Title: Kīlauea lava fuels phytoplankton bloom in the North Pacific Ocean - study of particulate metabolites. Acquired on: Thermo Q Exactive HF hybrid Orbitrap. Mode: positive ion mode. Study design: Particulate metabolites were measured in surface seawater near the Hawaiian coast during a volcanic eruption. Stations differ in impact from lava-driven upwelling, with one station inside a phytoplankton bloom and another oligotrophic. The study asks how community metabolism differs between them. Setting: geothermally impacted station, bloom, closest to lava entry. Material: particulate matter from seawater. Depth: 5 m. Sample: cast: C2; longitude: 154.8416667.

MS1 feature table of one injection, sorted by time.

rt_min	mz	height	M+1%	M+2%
7.51	99.513	4.5e4	-	-
7.51	212.986	4.4e4	-	-
7.51	90.507	4.3e4	-	-
7.51	207.018	4.0e4	-	-
7.51	223.096	2.7e5	14	-
7.51	190.050	1.3e5	-	-
7.51	141.983	9.2e4	-	-
7.51	312.943	5.0e4	-	-
7.51	192.565	4.3e4	-	-
7.52	439.194	4.0e4	-	-
7.52	434.239	3.9e4	-	-
7.53	156.991	3.4e5	-	-
7.53	197.020	8.2e4	-	-
7.53	131.035	3.8e4	-	-
7.54	166.064	2.1e5	-	-
7.54	165.068	1.8e5	-	-
7.54	286.157	5.3e4	-	-
7.54	156.991	3.2e5	-	-
7.54	170.469	4.6e4	-	-
7.55	124.043	1.6e5	-	-
7.55	124.045	5.2e4	-	-
7.55	99.014	4.8e4	-	-
7.57	169.009	6.9e4	-	-
7.57	330.180	4.4e4	-	-
7.57	293.930	4.0e4	-	-
7.58	468.343	7.1e4	-	-
7.58	141.983	6.7e4	-	-
7.58	111.021	6.7e5	-	-
7.59	209.117	4.2e4	-	-
7.59	344.207	1.3e5	-	-
7.59	329.174	4.0e4	-	-
7.60	191.107	3.9e4	-	-
7.60	95.050	2.7e5	-	-
7.61	222.584	6.0e4	-	-
7.61	102.092	8.7e4	-	-
7.61	183.034	4.3e4	-	-
7.62	165.070	8.9e4	-	-
7.62	99.014	3.8e4	-	-
7.63	202.217	7.9e4	-	-
7.64	199.029	7.7e5	-	-
7.64	327.180	6.8e4	-	-
7.64	90.507	4.3e4	-	-
7.64	102.042	5.9e4	-	-
7.64	141.983	5.9e4	-	-
7.64	276.933	3.9e4	-	-
7.65	303.135	6.1e4	-	-
7.65	309.170	3.8e4	-	-
7.66	111.021	6.4e5	-	-
7.66	214.180	1.1e5	-	-
7.66	267.159	1.5e5	-	-
7.66	249.149	5.6e4	-	-
7.67	156.991	2.7e5	-	-
7.67	169.009	6.7e4	-	-
7.67	198.185	8.3e4	-	-
7.68	197.154	4.7e4	-	-
7.69	221.154	3.8e4	-	-
7.69	296.258	3.9e4	-	-
7.70	111.023	3.9e4	-	-
7.71	188.563	2.1e5	-	-
7.71	99.014	4.9e4	-	-
7.73	111.021	6.7e5	-	-
7.73	285.170	1.5e5	17	-
7.74	102.042	5.5e4	-	-
7.74	262.050	5.4e4	-	-
7.75	196.550	7.0e4	-	-
7.75	274.090	6.8e4	-	-
7.76	180.073	2.4e5	17	-
7.76	380.095	9.1e4	-	-
7.76	293.999	8.8e4	-	-
7.76	358.175	6.3e4	-	-
7.76	190.058	5.4e4	-	-
7.76	176.554	5.0e4	-	-
7.76	181.072	4.5e4	-	-
7.76	95.050	2.9e5	10	-
7.76	278.027	2.3e5	14	-
7.76	319.054	2.0e5	17	-
7.76	209.077	1.2e5	-	-
7.77	370.066	1.3e5	25	35
7.77	167.548	1.1e5	22	-
7.77	348.274	9.7e4	-	-
7.77	189.060	9.5e4	-	-
7.77	295.227	4.6e4	-	-
7.78	111.024	3.9e4	-	-
7.78	90.009	4.0e4	-	-
7.79	213.149	4.0e4	-	-
7.79	141.983	5.5e4	-	-
7.80	156.991	2.6e5	-	-
7.80	102.026	6.4e4	-	-
7.81	290.269	6.0e4	-	-
7.81	95.050	2.5e5	-	-
7.81	344.207	2.3e5	18	-
7.82	222.583	6.1e4	-	-
7.82	357.168	5.1e4	-	-
7.83	113.060	7.5e4	-	-
7.83	251.201	4.7e4	-	-
7.83	309.131	1.4e5	-	-
7.83	304.175	1.0e5	-	-
7.84	276.015	4.2e4	-	-
7.84	111.021	5.8e5	-	-
7.85	99.014	4.5e4	-	-
7.86	169.009	6.8e4	-	-
7.87	436.254	6.8e4	-	-
7.87	156.991	2.7e5	-	-
7.87	101.769	3.8e4	-	-
7.88	225.055	5.0e4	-	-
7.89	112.037	4.4e4	-	-
7.89	141.983	5.3e4	-	-
7.90	102.043	5.3e4	-	-
7.90	265.104	2.1e5	-	-
7.90	262.238	8.5e4	-	-
7.91	99.014	4.3e4	-	-
7.92	344.207	8.6e4	-	-
7.92	309.170	6.4e4	-	-
7.93	208.597	5.3e4	-	-
7.93	272.186	4.0e5	14	-
7.93	300.217	1.5e5	-	-
7.93	111.522	5.9e4	-	-
7.93	90.009	3.9e4	-	-
7.94	195.138	1.0e5	-	-
7.94	277.141	4.6e4	-	-
7.94	188.563	1.9e5	-	-
7.94	348.202	9.9e4	-	-
7.95	370.259	1.1e5	29	-
7.95	102.092	8.0e4	-	-
7.95	353.157	5.1e4	-	-
7.95	102.128	2.0e5	-	-
7.95	317.211	7.5e4	-	-
7.96	245.175	6.7e4	-	-
7.96	111.021	7.4e5	-	-
7.96	266.173	3.7e5	13	-
7.96	198.185	3.4e5	11	-
7.96	289.249	3.0e5	18	-
7.96	180.175	2.0e5	17	-
7.96	163.148	8.5e4	-	-
7.96	181.159	8.2e4	-	-
7.96	182.599	5.5e4	-	-
7.96	209.154	4.6e4	-	-
7.96	299.201	4.5e4	-	-
7.96	227.164	4.2e4	-	-
7.96	152.143	4.2e4	-	-
7.97	208.170	5.9e4	-	-
7.97	99.014	4.6e4	-	-
7.97	170.469	4.2e4	-	-
7.97	124.112	4.0e4	-	-
7.97	156.991	2.9e5	-	-
7.98	346.259	4.1e4	-	-
7.99	222.585	5.6e4	-	-
7.99	99.014	4.2e4	-	-
7.99	141.983	6.6e4	-	-
7.99	436.254	4.0e4	-	-
8.00	413.253	7.7e4	-	-
8.00	231.159	9.8e4	-	-
8.00	351.159	7.0e4	-	-
8.00	196.596	4.9e4	-	-
8.02	185.117	4.4e4	-	-
8.02	359.181	9.5e4	-	-
8.03	311.136	6.3e4	-	-
8.03	95.050	2.5e5	-	-
8.03	429.249	1.6e5	27	-
8.03	358.175	7.2e4	-	-
8.04	327.180	6.7e4	-	-
8.05	549.237	6.1e4	-	-
8.05	566.263	9.6e4	29	-
8.05	111.024	4.5e4	-	-
8.07	193.102	6.3e4	-	-
8.07	99.014	5.7e4	-	-
8.07	141.983	5.4e4	-	-
8.07	344.207	6.0e5	18	-
8.07	165.091	9.1e4	-	-
8.07	372.238	8.9e4	-	-
8.07	106.029	8.6e4	-	-
8.07	137.096	6.0e4	-	-
8.07	224.094	4.7e4	-	-
8.07	389.192	4.5e4	-	-
8.08	225.112	1.8e5	-	-
8.08	207.102	1.0e5	-	-
8.08	349.162	7.9e4	-	-
8.08	179.107	4.5e4	-	-
8.09	102.026	4.2e4	-	-
8.11	102.092	8.7e4	-	-
8.11	396.322	4.0e4	-	-
8.11	182.136	6.5e5	-	-
8.11	311.185	1.2e5	-	-
8.11	249.185	6.5e4	-	-
8.11	111.092	3.8e4	-	-
8.12	331.190	3.8e4	-	-
8.12	430.283	1.9e5	28	34
8.13	95.049	2.2e5	-	-
8.13	188.563	1.8e5	-	-
8.14	267.195	6.8e4	-	-
8.15	182.136	7.8e5	-	-
8.15	295.227	4.4e5	23	-
8.15	332.207	1.8e5	22	-
8.15	167.107	7.3e4	-	-
8.15	337.162	5.5e4	-	-
8.15	99.014	4.2e4	-	-
8.16	111.021	5.6e5	-	-
8.17	111.522	6.2e4	-	-
8.17	185.117	5.0e4	-	-
8.17	99.014	4.0e4	-	-
8.17	172.115	3.8e4	-	-
8.18	156.991	2.3e5	-	-
8.18	141.983	6.0e4	-	-
8.19	199.169	6.3e4	-	-
8.19	181.159	4.3e4	-	-
8.19	277.216	4.3e4	-	-
8.20	331.248	7.2e5	19	-
8.20	313.237	2.6e5	25	-
8.20	353.230	1.9e5	23	-
8.20	226.128	9.3e4	-	-
8.20	348.274	7.1e4	-	-
8.20	376.306	5.8e4	-	-
8.20	102.042	4.7e4	-	-
8.21	241.107	5.3e4	-	-
8.21	169.009	5.7e4	-	-
8.22	156.991	2.3e5	-	-
8.24	283.142	4.4e4	-	-
8.24	223.162	2.1e5	-	-
8.24	181.090	9.7e4	-	-
8.24	141.983	6.6e4	-	-
8.24	222.585	5.6e4	-	-
8.24	99.014	3.9e4	-	-
8.25	188.563	2.1e5	-	-
8.25	293.211	9.5e4	-	-
8.25	297.242	4.7e4	-	-
8.25	251.091	1.7e5	-	-
8.25	360.202	1.6e5	18	-
8.26	169.009	6.2e4	-	-
8.28	225.196	2.9e5	15	-
8.30	309.170	8.3e4	-	-
8.30	344.207	7.8e4	-	-
8.30	102.092	7.8e4	-	-
8.30	349.162	5.6e4	-	-
8.30	102.042	4.9e4	-	-
8.30	222.583	6.3e4	-	-
8.31	111.522	6.6e4	-	-
8.31	141.983	5.7e4	-	-
8.31	253.107	6.2e4	-	-
8.31	99.014	4.3e4	-	-
8.31	207.102	3.7e4	-	-
8.32	327.180	3.9e5	21	-
8.32	183.136	5.5e4	-	-
8.32	450.270	5.3e4	-	-
8.32	90.507	4.1e4	-	-
8.32	92.523	3.8e4	-	-
8.33	156.991	2.7e5	-	-
8.33	285.137	7.3e4	-	-
8.35	111.021	7.5e5	-	-
8.35	156.991	3.0e5	-	-
8.35	183.139	1.0e5	-	-
8.35	90.009	3.7e4	-	-
8.36	123.046	2.5e5	-	-
8.36	141.983	5.8e4	-	-
8.36	95.050	2.8e5	-	-
8.36	180.574	4.2e4	-	-
8.37	274.089	4.3e4	-	-
8.37	188.563	2.4e5	-	-
8.37	116.053	1.1e5	-	-
8.37	111.092	5.8e4	-	-
8.37	190.058	4.9e4	-	-
8.37	114.017	4.0e4	-	-
8.38	111.024	4.3e4	-	-
8.38	131.035	4.0e4	-	-
8.39	311.185	2.5e5	15	-
8.39	167.548	8.3e4	-	-
8.39	188.563	2.6e5	-	-
8.40	99.014	5.1e4	-	-
8.40	392.134	4.4e4	-	-
8.41	184.133	4.3e4	-	-
8.43	160.023	3.8e4	-	-
8.44	450.270	9.0e4	-	-
8.44	415.233	8.3e4	-	-
8.45	293.211	7.3e4	-	-
8.45	228.196	4.3e5	15	-
8.45	102.092	9.9e4	-	-
8.45	293.175	5.3e4	-	-
8.46	664.195	4.3e4	-	-
8.48	295.227	8.5e4	-	-
8.48	209.077	8.3e4	-	-
8.48	102.042	6.1e4	-	-
8.48	353.230	5.6e4	-	-
8.48	193.159	4.2e4	-	-
8.49	331.248	1.7e5	30	-
8.49	313.237	1.2e5	30	-
8.49	99.014	4.1e4	-	-
8.49	141.983	6.1e4	-	-
8.49	304.690	4.2e4	-	-
8.50	265.180	8.6e5	18	-
8.50	140.015	9.0e4	-	-
8.50	333.167	8.0e4	-	-
8.50	111.522	5.6e4	-	-
8.50	328.212	1.3e5	21	-
8.50	237.112	9.5e4	-	-
8.50	268.154	4.8e4	-	-
8.51	363.193	1.0e5	-	-
8.51	219.101	3.9e4	-	-
8.51	188.563	2.4e5	-	-
8.51	286.942	1.7e5	-	-
8.51	209.154	5.5e4	-	-
8.51	137.096	4.6e4	-	-
8.52	365.190	4.0e4	-	-
8.52	225.112	3.9e4	-	-
8.53	295.190	3.9e5	22	-
8.53	217.104	5.9e4	-	-
8.53	239.128	5.4e4	-	-
8.54	299.185	3.3e5	16	-
8.54	281.175	2.4e5	17	-
8.54	358.259	5.7e4	-	-
8.54	277.180	4.1e4	-	-
8.54	330.227	2.5e5	17	-
8.54	267.195	2.3e5	17	-
8.54	335.183	1.7e5	18	-
8.54	249.185	8.2e4	-	-
8.55	309.170	1.5e5	-	-
8.55	269.211	1.1e5	-	-
8.55	169.009	6.9e4	-	-
8.55	313.201	4.9e4	-	-
8.55	99.014	4.7e4	-	-
8.55	141.983	5.8e4	-	-
8.56	413.253	1.4e5	24	-
8.56	276.015	8.8e4	-	-
8.56	172.170	5.8e4	-	-
8.56	156.991	2.7e5	-	-
8.56	347.243	7.9e4	-	-
8.56	329.232	4.9e4	-	-
8.57	278.910	9.4e4	-	-
8.57	92.523	4.1e4	-	-
8.57	222.584	6.5e4	-	-
8.58	235.133	4.5e4	-	-
8.58	258.206	8.8e4	-	-
8.58	240.196	6.8e4	-	-
8.59	199.988	8.5e5	-	-
8.59	95.050	2.0e5	-	-
8.59	529.264	1.2e5	34	-
8.60	328.212	3.8e5	19	-
8.60	275.164	4.0e4	-	-
8.60	511.254	3.8e4	-	-
8.60	546.291	1.1e5	-	-
8.61	328.164	6.2e4	-	-
8.61	373.196	3.8e4	-	-
8.61	156.991	2.7e5	-	-
8.62	293.174	3.5e5	20	-
8.62	349.141	8.3e4	-	-
8.62	236.610	8.2e4	-	-
8.62	222.583	7.1e4	-	-
8.62	431.185	5.5e4	-	-
8.62	271.003	4.9e4	-	-
8.62	99.014	4.5e4	-	-
8.62	255.123	8.6e5	13	-
8.62	333.167	8.3e5	17	-
8.62	237.112	8.0e5	12	-
8.62	209.117	7.0e5	14	-
8.62	216.096	3.8e5	19	-
8.62	390.159	1.4e5	21	-
8.62	153.055	5.9e4	-	-
8.62	200.991	5.3e4	-	-
8.63	334.096	7.7e4	-	-
8.63	191.107	5.8e4	-	-
8.63	339.178	4.9e4	-	-
8.63	153.127	3.9e4	-	-
8.63	317.196	1.4e5	-	-
8.63	245.175	1.2e5	-	-
8.63	365.175	8.0e4	-	-
8.63	334.222	6.9e4	-	-
8.63	203.604	5.2e4	-	-
8.64	111.021	6.8e5	-	-
8.64	265.180	6.4e4	-	-
8.65	344.207	3.8e4	-	-
8.66	99.014	4.8e4	-	-
8.66	95.546	3.9e4	-	-
8.66	156.991	2.8e5	-	-
8.66	141.983	6.0e4	-	-
8.67	295.227	3.0e5	21	-
8.67	200.991	4.2e4	-	-
8.68	331.248	5.2e5	23	-
8.68	353.230	2.7e5	21	-
8.68	269.175	1.8e5	17	-
8.68	277.216	5.0e4	-	-
8.68	357.168	4.0e4	-	-
8.68	313.237	2.1e5	17	-
8.68	376.306	4.7e4	-	-
8.69	185.116	4.0e4	-	-
8.69	111.020	8.8e5	-	-
8.69	141.983	6.6e4	-	-
8.70	303.884	9.0e4	-	-
8.70	201.589	8.8e4	-	-
8.70	99.014	6.6e4	-	-
8.71	95.050	2.1e5	-	-
8.71	181.122	6.2e4	-	-
8.71	343.295	4.1e5	21	-
8.71	309.170	9.6e4	-	-
8.71	240.232	5.5e4	-	-
8.71	186.981	4.0e4	-	-
8.71	226.991	3.9e4	-	-
8.72	295.190	6.4e5	16	-
8.72	94.546	2.3e5	-	-
8.72	141.983	6.1e4	-	-
8.72	415.190	4.5e4	-	-
8.72	340.248	4.4e4	-	-
8.72	291.933	3.8e4	-	-
